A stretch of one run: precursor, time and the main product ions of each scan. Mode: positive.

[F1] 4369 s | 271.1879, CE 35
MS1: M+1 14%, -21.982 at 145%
(262.2110,69)
(253.2189,1000)
(249.9403,120)
(244.0193,65)
(243.0003,260)
(230.0833,101)
(229.1760,439)
(228.2572,143)
(225.0238,293)
(220.9928,247)
(213.1628,74)
(203.1037,91)
(156.9052,145)
(152.9357,655)
(147.0169,394)
(145.0774,129)
(111.0110,60)
(76.8907,68)

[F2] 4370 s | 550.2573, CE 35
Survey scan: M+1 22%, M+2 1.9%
(475.3144,77)
(421.1069,170)
(404.3549,272)
(403.2539,1000)

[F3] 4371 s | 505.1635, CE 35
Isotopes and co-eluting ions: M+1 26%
(496.2058,158)
(487.4815,539)
(480.6885,69)
(468.2217,161)
(463.9931,68)
(459.2182,138)
(445.2171,156)
(430.4885,85)
(407.1230,83)
(379.3412,88)
(376.1955,901)
(353.3128,74)
(333.3059,78)
(327.2616,78)
(301.1132,1000)
(253.1089,114)
(217.1990,182)
(212.2028,64)

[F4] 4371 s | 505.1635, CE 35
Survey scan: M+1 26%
(489.7733,126)
(488.2422,1000)
(473.5409,155)
(470.3964,109)
(460.4296,151)
(451.1358,151)
(446.2995,111)
(440.7031,259)
(414.9140,130)
(403.1659,263)
(389.7736,186)
(377.1749,161)
(376.2845,659)
(318.0205,134)
(302.1317,438)
(277.2479,109)
(262.2390,116)
(253.0228,127)

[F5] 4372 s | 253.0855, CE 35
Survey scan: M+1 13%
(240.0901,157)
(239.1042,181)
(227.1788,99)
(226.1945,115)
(198.0249,87)
(180.1275,57)
(153.0012,541)
(151.9341,1000)
(151.0021,733)
(129.9453,98)
(128.9553,87)

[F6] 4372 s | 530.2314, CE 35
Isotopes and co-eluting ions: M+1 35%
(513.3517,272)
(512.4255,218)
(511.7629,120)
(502.3112,940)
(484.3558,866)
(474.3878,113)
(473.2641,182)
(455.1544,1000)
(427.1716,110)
(401.3340,317)
(399.2051,106)
(352.3209,153)
(350.1464,981)
(344.2740,134)
(338.1453,173)
(333.3024,85)
(292.2202,86)
(199.0585,293)

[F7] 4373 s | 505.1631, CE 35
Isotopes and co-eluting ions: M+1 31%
(496.9829,1000)
(488.2543,924)
(487.3727,623)
(474.4429,318)
(468.8069,920)
(463.1387,271)
(461.2270,296)
(447.8029,377)
(421.9072,271)
(410.1754,328)
(311.2755,482)
(302.2160,558)
(282.1749,222)
(264.8820,237)
(254.2441,477)
(253.2152,695)
(182.9865,221)
(176.2063,245)

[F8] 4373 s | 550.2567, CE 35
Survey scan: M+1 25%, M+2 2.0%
(475.3375,87)
(421.2247,125)
(403.2970,1000)

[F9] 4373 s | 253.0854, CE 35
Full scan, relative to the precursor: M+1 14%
(240.0987,172)
(239.0144,181)
(227.1309,94)
(226.1727,128)
(198.1867,85)
(179.9419,41)
(169.0602,51)
(167.9694,45)
(153.0284,700)
(151.9162,1000)
(150.9937,800)
(130.8877,65)
(129.9095,97)
(129.0196,95)

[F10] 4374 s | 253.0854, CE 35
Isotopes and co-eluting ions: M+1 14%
(238.1133,140)
(225.1312,98)
(197.1369,51)
(150.9597,1000)
(129.0182,105)

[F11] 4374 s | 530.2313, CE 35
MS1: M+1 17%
(513.2123,171)
(512.2496,386)
(502.3274,1000)
(496.2842,84)
(486.2399,128)
(484.3711,860)
(474.2692,103)
(473.2648,99)
(455.2570,924)
(427.2293,132)
(401.1683,198)
(352.3043,90)
(350.2009,668)
(338.1639,102)
(324.2462,93)
(304.3272,77)
(292.3000,122)
(199.0392,222)

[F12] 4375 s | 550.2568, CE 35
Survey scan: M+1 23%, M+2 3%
(475.3030,80)
(421.1093,113)
(403.3010,1000)

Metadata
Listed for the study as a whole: Petroselinum crispum, blank sample
Mass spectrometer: LTQ-FT (Thermo Fisher Scientific)
Run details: organism: Petroselinum crispum; cultivar: Paramount; treatment: cultivation shelf grown; tissue: root
Dataset: LC-MS analysis of parsley
Accession: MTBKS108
